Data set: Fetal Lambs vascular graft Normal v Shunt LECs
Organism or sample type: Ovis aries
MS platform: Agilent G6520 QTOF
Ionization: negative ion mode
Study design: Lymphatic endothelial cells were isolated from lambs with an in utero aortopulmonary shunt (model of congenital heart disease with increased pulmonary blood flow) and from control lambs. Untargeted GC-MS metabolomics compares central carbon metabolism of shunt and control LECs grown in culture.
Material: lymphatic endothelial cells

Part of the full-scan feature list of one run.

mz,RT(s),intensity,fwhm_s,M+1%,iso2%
484.943,1692,8.1e2,33,-,-
406.863,1692,8.0e2,26,-,-
222.027,1693,1.0e3,57,-,-
136.872,1693,8.1e2,23,-,-
230.985,1693,7.9e2,19,-,-
233.044,1694,1.2e3,57,-,-
882.993,1694,8.7e2,28,-,-
285.102,1695,8.7e2,8,-,-
297.238,1695,8.5e2,5,-,-
288.911,1696,1.0e3,11,-,-
249.975,1696,8.2e2,9,-,-
396.214,1698,9.0e2,29,-,-
1031.015,1698,8.1e2,75,-,-
476.841,1699,1.3e3,44,32,-
177.042,1699,1.2e3,46,-,-
330.982,1699,9.0e2,20,-,-
1161.969,1699,8.9e2,63,-,-
434.876,1699,7.9e2,7,-,-
440.856,1700,1.1e3,32,-,-
203.005,1701,8.8e2,8,-,-
278.944,1703,1.5e3,117,-,-
280.979,1703,1.1e3,9,-,-
247.056,1703,8.9e2,17,-,-
285.100,1703,8.2e2,10,-,-
398.861,1704,1.6e3,99,-,-
233.047,1704,9.7e2,8,-,-
342.957,1704,9.5e2,5,-,-
552.817,1705,9.1e2,79,-,-
482.939,1705,8.6e2,21,-,-
276.950,1706,1.2e3,7,-,-
295.225,1706,8.2e2,16,-,-
137.039,1706,8.0e2,22,-,-
402.978,1707,9.7e2,20,-,-
994.030,1707,9.1e2,99,-,-
294.892,1707,8.4e2,22,-,-
475.842,1708,1.7e3,66,-,-
342.963,1708,1.1e3,34,-,-
882.995,1708,1.0e3,20,-,-
438.855,1709,1.2e3,21,-,-
319.232,1711,9.2e2,16,-,-
361.009,1711,8.6e2,19,-,-
410.856,1712,1.7e3,142,-,-
192.993,1712,1.7e3,7,-,-
1008.027,1712,8.6e2,56,-,-
365.012,1712,8.2e2,9,-,-
352.855,1713,1.7e3,115,-,-
439.112,1713,1.2e3,56,-,-
256.895,1713,9.8e2,24,-,-
319.229,1713,9.6e2,23,-,-
272.884,1713,8.6e2,7,-,-
174.955,1714,1.4e3,14,-,-
171.102,1714,9.4e2,13,-,-
535.809,1714,9.2e2,18,-,-
984.993,1715,1.0e3,70,-,-
256.900,1715,9.1e2,11,-,-
484.941,1715,8.7e2,9,-,-
203.004,1715,8.4e2,10,-,-
354.852,1715,8.2e2,50,-,-
165.014,1716,1.1e3,34,-,-
807.992,1717,1.0e3,21,-,-
220.922,1717,8.9e2,16,-,-
337.897,1718,1.1e3,37,-,-
138.018,1718,8.3e2,40,-,-
445.191,1719,1.1e3,9,-,-
250.019,1719,9.1e2,11,-,-
194.933,1720,1.6e3,11,-,-
247.058,1720,1.1e3,22,-,-
177.040,1720,8.8e2,16,-,-
304.990,1721,1.2e3,29,-,-
439.113,1721,1.2e3,9,-,-
222.025,1721,1.1e3,16,-,-
203.012,1721,1.1e3,9,-,-
156.946,1722,1.0e3,17,-,-
323.010,1722,9.6e2,10,-,-
434.882,1722,9.4e2,21,-,-
230.986,1722,9.0e2,14,-,-
182.963,1722,8.6e2,47,-,-
985.000,1722,8.5e2,12,-,-
186.973,1722,8.1e2,5,-,-
780.027,1723,1.1e3,123,-,-
264.030,1723,9.0e2,15,-,-
253.024,1724,9.7e2,28,-,-
335.898,1724,9.7e2,9,-,-
210.932,1725,9.1e2,26,-,-
280.236,1727,1.2e3,58,-,-
305.222,1728,1.4e3,10,-,-
254.904,1728,1.2e3,9,-,-
254.901,1729,1.7e3,68,-,-
235.181,1729,1.5e3,83,-,-
216.924,1729,1.5e3,134,-,-
438.859,1729,1.3e3,12,-,-
161.003,1729,8.4e2,22,-,-
438.853,1730,1.3e3,14,-,-
222.030,1730,8.9e2,8,-,-
278.947,1731,1.2e3,10,-,-
1176.235,1731,1.0e3,69,40,-
517.090,1731,7.9e2,21,-,-
218.924,1732,1.4e3,115,-,-
174.954,1732,1.3e3,23,-,-
137.036,1732,8.7e2,17,-,-
330.981,1734,1.1e3,12,-,-
414.844,1735,1.2e3,8,-,-
241.214,1735,1.0e3,17,-,-
272.881,1735,9.1e2,24,-,-
436.863,1736,1.6e3,53,-,-
319.232,1736,8.7e2,12,-,-
194.934,1737,1.6e3,12,-,-
293.184,1737,1.4e3,41,-,-
223.025,1737,1.2e3,15,-,-
440.853,1737,1.0e3,29,-,-
855.977,1737,8.4e2,40,-,-
295.227,1737,8.0e2,15,-,-
434.883,1738,8.6e2,12,-,-
210.929,1738,8.4e2,19,-,-
165.008,1739,1.1e3,6,-,-
473.847,1739,1.0e3,37,-,-
323.006,1739,9.4e2,10,-,-
235.179,1740,1.2e3,9,-,-
186.970,1740,9.8e2,41,-,-
234.921,1740,8.0e2,37,-,-
406.866,1740,7.9e2,13,-,-
177.035,1741,1.1e3,4,-,-
285.100,1741,8.8e2,13,-,-
223.022,1742,1.0e3,49,-,-
994.030,1743,1.0e3,48,-,-
351.226,1743,8.8e2,26,-,-
350.844,1743,8.6e2,12,-,-
185.152,1743,8.3e2,78,-,-
410.853,1744,1.4e3,15,-,-
342.959,1744,9.5e2,5,-,-
691.981,1744,9.4e2,23,-,-
422.844,1744,7.9e2,15,-,-
196.878,1745,1.6e3,10,-,-
460.902,1745,8.9e2,18,-,-
361.012,1745,8.2e2,4,-,-
266.151,1746,1.5e3,36,-,-
476.845,1746,1.2e3,11,-,-
222.028,1746,1.1e3,29,-,-
304.986,1747,1.5e3,85,-,-
252.906,1747,1.2e3,8,-,-
249.149,1747,1.0e3,7,-,-
370.873,1747,1.0e3,23,-,-
247.057,1747,9.9e2,11,-,-
233.922,1747,9.8e2,5,-,-
438.859,1748,1.4e3,14,-,-
285.096,1748,9.0e2,7,-,-
305.217,1749,1.4e3,13,-,-
484.937,1749,9.1e2,15,-,-
222.026,1750,1.2e3,11,-,-
161.003,1751,8.9e2,49,-,-
116.072,1752,9.8e2,62,-,-
323.011,1752,8.1e2,7,-,-
277.201,1753,8.2e2,13,-,-
414.851,1754,1.3e3,17,-,-
156.947,1754,1.0e3,22,-,-
218.922,1754,9.9e2,20,-,-
249.973,1755,8.4e2,13,-,-
380.971,1756,8.7e2,13,-,-
323.015,1756,8.2e2,9,-,-
252.903,1757,1.2e3,11,-,-
984.990,1757,1.1e3,35,-,-
482.946,1757,8.1e2,6,-,-
210.931,1758,9.8e2,5,-,-
330.977,1759,1.0e3,7,-,-
171.102,1759,9.9e2,26,-,-
223.020,1759,8.6e2,9,-,-
172.830,1760,9.6e2,110,-,-
330.985,1760,8.8e2,20,-,-
361.007,1760,8.8e2,30,-,-
434.878,1760,8.4e2,21,-,-
412.839,1761,1.6e3,12,-,-
285.099,1761,1.1e3,19,-,-
267.146,1761,9.1e2,7,-,-
439.116,1762,1.3e3,43,-,-
456.835,1763,1.2e3,12,-,-
1008.028,1763,1.0e3,46,-,-
253.026,1763,9.5e2,36,-,-
208.934,1764,1.3e3,84,-,-
208.074,1764,1.3e3,7,-,-
223.024,1764,1.0e3,37,-,-
358.877,1764,8.4e2,34,-,-
691.974,1765,1.2e3,50,-,-
445.192,1765,1.1e3,11,-,-
121.035,1766,1.6e3,86,-,-
310.900,1766,1.2e3,29,-,-
969.002,1766,1.0e3,67,-,-
201.113,1767,1.2e3,56,-,-
985.001,1767,9.1e2,12,-,-
352.851,1768,1.2e3,6,-,-
337.899,1768,8.6e2,22,-,-
208.070,1769,1.2e3,59,-,-
396.218,1769,8.5e2,64,-,-
337.894,1770,9.0e2,11,-,-
284.269,1771,1.4e3,53,-,-
269.246,1771,7.9e2,55,-,-
342.958,1772,9.1e2,15,-,-
181.004,1772,8.4e2,11,-,-
182.962,1773,8.9e2,8,-,-
1032.986,1773,8.7e2,44,-,-
134.877,1773,8.3e2,5,-,-
